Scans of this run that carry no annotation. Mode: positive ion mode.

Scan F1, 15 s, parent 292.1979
mz = [80.9483,82.9454,114.0663,120.0033,164.0291,176.0292,176.0656,177.0245,177.0608,234.9810]
int = [100,29,23,42,16,18,17,70,67,18]

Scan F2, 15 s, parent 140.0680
mz = [74.0970,80.9483,82.9453,95.0607,96.0811,117.9905,121.0397,123.0553,128.0230,140.0679]
int = [3,100,100,11,4,3,4,2,3,4]

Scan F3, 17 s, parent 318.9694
mz = [80.9483,82.9454,135.0029,138.9063,140.9034,191.0401,203.0523,204.0556]
int = [79,25,8,13,7,3,100,6]

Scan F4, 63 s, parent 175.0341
mz = [55.9351,97.0079,106.9922,125.0025,128.9507,135.9454,146.9613,153.9559,158.0028,175.0340]
int = [15,22,63,100,64,28,31,10,32,15]

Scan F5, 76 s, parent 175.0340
mz = [55.9351,97.0078,106.9922,125.0026,128.9508,135.9451,146.9611,148.0183,158.0027,175.0339]
int = [20,28,80,100,62,32,37,13,52,32]

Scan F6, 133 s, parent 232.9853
mz = [57.0855,113.9640,121.1362,125.9357,153.0285,154.0320,164.9200,199.1620,219.9406,232.9851]
int = [2,3,4,10,100,8,8,4,3,83]

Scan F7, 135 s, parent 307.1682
mz = [74.0970,75.1003,181.0169,183.0326,199.0274,201.0433,208.9112,244.9784,262.9890,281.0003]
int = [100,2,11,2,15,2,2,2,14,10]

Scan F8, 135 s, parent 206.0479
mz = [84.9602,102.9704,116.0529,125.9862,132.1270,143.9918,143.9964,161.1145,162.1320,184.9687]
int = [100,16,12,23,6,8,38,6,7,10]

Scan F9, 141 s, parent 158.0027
mz = [55.9351,78.9975,97.0079,106.9921,113.9638,125.0025,128.9507,131.9741,135.9452,146.9611]
int = [33,14,45,79,57,100,43,23,23,18]

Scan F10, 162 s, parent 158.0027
mz = [55.9351,78.9976,90.9770,97.0079,106.9921,113.9638,125.0025,128.9507,131.9741,135.9452]
int = [27,15,27,57,90,48,100,39,25,22]

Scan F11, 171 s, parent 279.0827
mz = [80.9483,82.9453,90.9772,128.0899,149.0233,164.9205,193.8747,219.0564,220.0603,261.0726]
int = [100,41,24,7,17,9,7,90,15,31]

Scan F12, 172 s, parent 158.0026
mz = [55.9351,78.9975,90.9770,97.0079,106.9921,113.9638,125.0025,128.9507,131.9741,135.9451]
int = [24,14,26,49,83,44,100,42,22,16]

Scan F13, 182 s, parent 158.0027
mz = [55.9351,78.9976,90.9770,97.0079,106.9922,113.9638,125.0025,128.9507,131.9742,135.9452]
int = [28,15,39,52,94,44,100,45,21,25]

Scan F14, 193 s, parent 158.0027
mz = [55.9351,72.0814,90.9771,97.0080,106.9922,113.9638,125.0025,128.9507,131.9742,135.9452]
int = [23,16,50,49,82,34,100,34,17,16]

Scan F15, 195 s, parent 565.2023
mz = [90.9770,158.9639,164.9205,179.0704,193.0855,226.9509,239.0908,240.0948,312.1223,372.1441]
int = [25,20,15,10,14,15,100,18,13,8]

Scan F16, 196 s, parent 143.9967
mz = [72.0813,84.9602,100.1124,102.9706,103.9558,114.1153,120.0236,120.9809,121.9662,122.0193]
int = [17,58,100,12,5,38,16,5,24,7]

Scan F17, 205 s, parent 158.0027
mz = [55.9351,72.0813,90.9770,97.0079,98.0966,106.9922,113.9638,125.0025,128.9507,131.9741]
int = [19,22,63,43,18,90,35,100,30,19]

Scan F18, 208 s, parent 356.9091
mz = [80.9483,85.9713,87.9500,90.9770,109.8476,112.8955,132.0110,220.9343,274.7511,288.9210]
int = [17,6,6,100,8,6,5,62,6,22]

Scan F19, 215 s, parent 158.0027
mz = [55.9351,72.0814,78.9975,90.9770,97.0080,98.0967,106.9922,113.9638,125.0025,128.9507]
int = [18,20,16,70,47,19,79,35,100,30]

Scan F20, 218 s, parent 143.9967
mz = [58.0658,72.0814,84.9602,100.1124,102.9705,103.9558,114.1153,120.0236,120.9807,121.9662]
int = [5,18,42,100,9,7,28,9,5,33]

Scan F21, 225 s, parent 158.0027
mz = [55.9351,72.0814,78.9976,90.9770,97.0079,106.9922,113.9638,125.0025,128.9507,131.9742]
int = [20,25,21,81,43,84,28,100,25,17]

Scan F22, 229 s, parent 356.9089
mz = [67.9430,80.9484,82.9453,86.9732,90.9770,96.1307,220.9342,271.2182,281.1049,288.9221]
int = [5,8,6,5,100,5,63,5,5,25]

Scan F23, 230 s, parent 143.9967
mz = [58.0658,72.0814,84.9602,98.0967,100.1124,102.9706,103.9558,114.1153,120.0236,121.9662]
int = [5,17,38,5,100,7,8,26,10,35]

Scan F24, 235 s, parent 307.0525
mz = [69.0706,80.9483,90.9771,163.0718,213.0514,236.7973,245.7578,263.0626,287.7331,307.0523]
int = [5,14,41,6,5,6,5,15,5,100]

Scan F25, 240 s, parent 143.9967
mz = [58.0659,62.9297,72.0814,84.9602,100.1124,102.9705,103.9559,114.1153,120.0236,121.9662]
int = [5,6,18,33,100,7,10,22,7,40]

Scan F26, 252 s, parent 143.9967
mz = [62.9297,72.0813,84.9601,98.0968,100.1124,102.9705,103.9559,114.1152,120.0235,121.9662]
int = [10,15,31,3,100,5,13,16,6,58]

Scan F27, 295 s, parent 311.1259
mz = [57.0706,80.9483,90.9770,95.0859,106.9509,107.9671,142.9384,248.9001,295.2259,311.1258]
int = [5,8,9,5,6,6,100,7,14,89]

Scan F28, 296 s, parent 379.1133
mz = [90.9772,142.9384,151.0962,311.1258,312.1290,313.1221]
int = [6,44,2,100,17,3]

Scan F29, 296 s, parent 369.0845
mz = [67.9163,80.9483,82.9454,90.9771,96.9220,97.1013,142.9384,160.8494,311.1258,312.1292]
int = [3,67,13,11,4,3,28,3,100,12]

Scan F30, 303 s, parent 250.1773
mz = [57.0708,64.0166,68.0996,80.9483,90.9772,107.0709,110.9930,200.2215,216.0045,250.1773]
int = [6,11,7,51,28,16,7,8,9,100]

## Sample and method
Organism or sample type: Homo sapiens
Instrument: Q Exactive
Study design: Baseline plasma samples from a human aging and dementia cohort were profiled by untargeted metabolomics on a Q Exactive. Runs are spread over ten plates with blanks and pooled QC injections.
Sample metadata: material: blood plasma
Study: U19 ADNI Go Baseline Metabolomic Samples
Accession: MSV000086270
